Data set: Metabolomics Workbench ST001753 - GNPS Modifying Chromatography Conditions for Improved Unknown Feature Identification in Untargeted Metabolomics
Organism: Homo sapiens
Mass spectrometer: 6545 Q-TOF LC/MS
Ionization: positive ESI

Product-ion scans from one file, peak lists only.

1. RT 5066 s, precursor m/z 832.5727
peak_mz | rel. int.
---: | ---:
832.566 | 28
815.571 | 5
814.563 | 45
508.476 | 4
491.462 | 10
490.461 | 100
472.450 | 14
262.252 | 18
184.072 | 33

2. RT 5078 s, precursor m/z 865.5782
peak_mz | rel. int.
---: | ---:
865.573 | 100
848.575 | 12
847.606 | 1
847.569 | 1
830.565 | 17
807.506 | 2
806.497 | 17
805.493 | 2
788.462 | 1
738.507 | 1
682.506 | 9
681.505 | 1
524.365 | 1
184.072 | 23
146.979 | 1
87.101 | 1
86.097 | 5
58.064 | 1

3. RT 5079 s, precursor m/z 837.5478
peak_mz | rel. int.
---: | ---:
837.543 | 100
820.545 | 5
819.531 | 6
779.483 | 7
778.466 | 36
749.453 | 3
700.455 | 7
655.486 | 3
654.484 | 10
185.075 | 5
184.073 | 85
124.999 | 3
86.097 | 7

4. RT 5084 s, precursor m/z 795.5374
peak_mz | rel. int.
---: | ---:
795.532 | 100
778.536 | 63
777.523 | 17
737.463 | 5
736.457 | 29
735.452 | 3
612.463 | 16
611.463 | 4
185.075 | 4
184.073 | 87
86.096 | 4

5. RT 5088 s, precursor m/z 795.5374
peak_mz | rel. int.
---: | ---:
795.536 | 32
778.537 | 77
777.526 | 6
737.468 | 4
736.457 | 8
184.072 | 100
86.096 | 6

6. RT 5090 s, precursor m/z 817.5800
peak_mz | rel. int.
---: | ---:
817.576 | 100
799.567 | 5
759.454 | 10
717.486 | 9
677.461 | 3
635.461 | 3
185.075 | 14
184.072 | 95
104.106 | 3
86.096 | 4

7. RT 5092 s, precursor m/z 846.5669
peak_mz | rel. int.
---: | ---:
846.560 | 25
829.555 | 14
828.553 | 77
787.481 | 4
185.076 | 4
184.073 | 100

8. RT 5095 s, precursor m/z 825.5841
peak_mz | rel. int.
---: | ---:
825.579 | 42
808.578 | 13
807.567 | 66
790.561 | 3
186.077 | 5
185.075 | 10
184.073 | 100
86.096 | 4

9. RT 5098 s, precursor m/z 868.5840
peak_mz | rel. int.
---: | ---:
851.587 | 8
850.593 | 46
833.583 | 8
832.582 | 76
810.475 | 12
809.590 | 4
809.471 | 83
700.490 | 16
686.484 | 5
685.481 | 53
186.076 | 4
185.077 | 8
184.072 | 100
146.980 | 5
128.108 | 3
104.106 | 4
86.096 | 8

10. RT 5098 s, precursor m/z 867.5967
peak_mz | rel. int.
---: | ---:
867.591 | 100
850.593 | 11
849.580 | 47
832.575 | 12
831.569 | 43
809.470 | 19
808.516 | 12
685.472 | 8
684.592 | 4
684.521 | 5
661.429 | 4
185.077 | 8
184.073 | 87
86.096 | 3

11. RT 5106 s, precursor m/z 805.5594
peak_mz | rel. int.
---: | ---:
805.556 | 80
185.075 | 18
184.073 | 100

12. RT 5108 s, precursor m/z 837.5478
peak_mz | rel. int.
---: | ---:
837.543 | 100
820.538 | 4
819.528 | 9
779.475 | 12
778.469 | 21
655.485 | 3
654.479 | 9
185.076 | 3
184.072 | 83
86.097 | 3
